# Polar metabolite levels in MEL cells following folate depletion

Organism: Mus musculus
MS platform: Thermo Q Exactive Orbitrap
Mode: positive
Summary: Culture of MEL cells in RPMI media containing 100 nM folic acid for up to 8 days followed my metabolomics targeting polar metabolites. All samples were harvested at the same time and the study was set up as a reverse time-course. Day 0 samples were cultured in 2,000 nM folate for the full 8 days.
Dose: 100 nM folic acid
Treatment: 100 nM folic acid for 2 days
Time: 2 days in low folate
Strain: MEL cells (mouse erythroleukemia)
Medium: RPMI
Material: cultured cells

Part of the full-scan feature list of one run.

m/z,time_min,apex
447.067,10.98,2.3e5
198.097,10.98,2.0e5
663.994,10.98,1.8e5
214.180,10.98,1.8e5
290.063,10.98,1.4e5
706.226,10.98,1.3e5
336.105,10.98,1.0e5
419.106,10.98,8.5e4
342.103,10.98,7.7e4
227.115,10.98,6.8e4
230.042,11.02,6.6e5
710.035,11.02,5.5e5
291.047,11.02,2.6e5
230.066,11.02,1.4e5
260.044,11.02,1.3e5
649.929,11.02,9.0e4
228.232,11.02,8.1e4
255.026,11.02,7.8e4
460.269,11.02,7.0e4
276.155,11.06,2.2e5
567.969,11.06,1.5e5
244.066,11.06,1.2e5
820.010,11.06,9.9e4
124.041,11.06,8.9e4
212.084,11.06,7.8e4
128.071,11.06,6.4e4
654.968,11.06,6.2e4
166.046,11.06,6.1e4
430.040,11.08,7.6e4
123.040,11.09,6.9e5
586.976,11.09,6.2e5
346.124,11.09,5.4e5
97.991,11.09,4.8e5
205.082,11.09,4.7e5
794.058,11.09,4.0e5
309.045,11.09,3.3e5
816.027,11.09,2.6e5
139.018,11.09,2.5e5
525.030,11.09,2.4e5
553.060,11.09,2.2e5
226.180,11.09,2.2e5
560.925,11.09,2.0e5
339.345,11.09,1.8e5
304.161,11.09,1.8e5
649.972,11.09,1.5e5
643.926,11.09,1.2e5
601.952,11.09,1.1e5
463.097,11.09,9.8e4
575.029,11.09,9.8e4
344.206,11.09,8.0e4
450.004,11.09,8.0e4
706.002,11.09,7.8e4
590.987,11.09,7.8e4
608.946,11.09,7.6e4
126.999,11.09,7.2e4
313.175,11.09,7.1e4
269.053,11.09,6.8e4
491.032,11.09,6.7e4
533.999,11.09,6.7e4
247.047,11.09,6.2e4
97.029,11.13,1.8e5
423.117,11.13,1.6e5
186.016,11.13,1.4e5
567.930,11.13,1.3e5
347.167,11.13,1.1e5
571.045,11.13,7.6e4
287.047,11.13,6.8e4
116.053,11.13,6.3e4
254.175,11.13,6.2e4
350.059,11.13,6.1e4
338.341,11.15,6.5e5
507.952,11.15,7.7e4
244.190,11.17,2.0e5
737.993,11.17,1.8e5
176.038,11.17,1.7e5
685.945,11.17,1.3e5
419.036,11.17,1.3e5
912.004,11.17,1.1e5
286.079,11.17,1.0e5
426.091,11.17,9.5e4
508.064,11.17,6.5e4
328.019,11.19,5.7e5
441.110,11.19,2.6e5
178.950,11.21,6.7e5
262.050,11.21,6.4e5
589.045,11.21,4.3e5
319.113,11.21,3.4e5
194.085,11.21,3.2e5
567.062,11.21,3.0e5
429.040,11.21,2.9e5
364.171,11.21,2.4e5
200.164,11.21,1.9e5
247.093,11.21,1.7e5
257.153,11.21,1.7e5
373.988,11.21,1.6e5
213.016,11.21,1.5e5
327.008,11.21,1.1e5
332.974,11.21,1.1e5
258.073,11.21,9.7e4
184.082,11.21,8.8e4
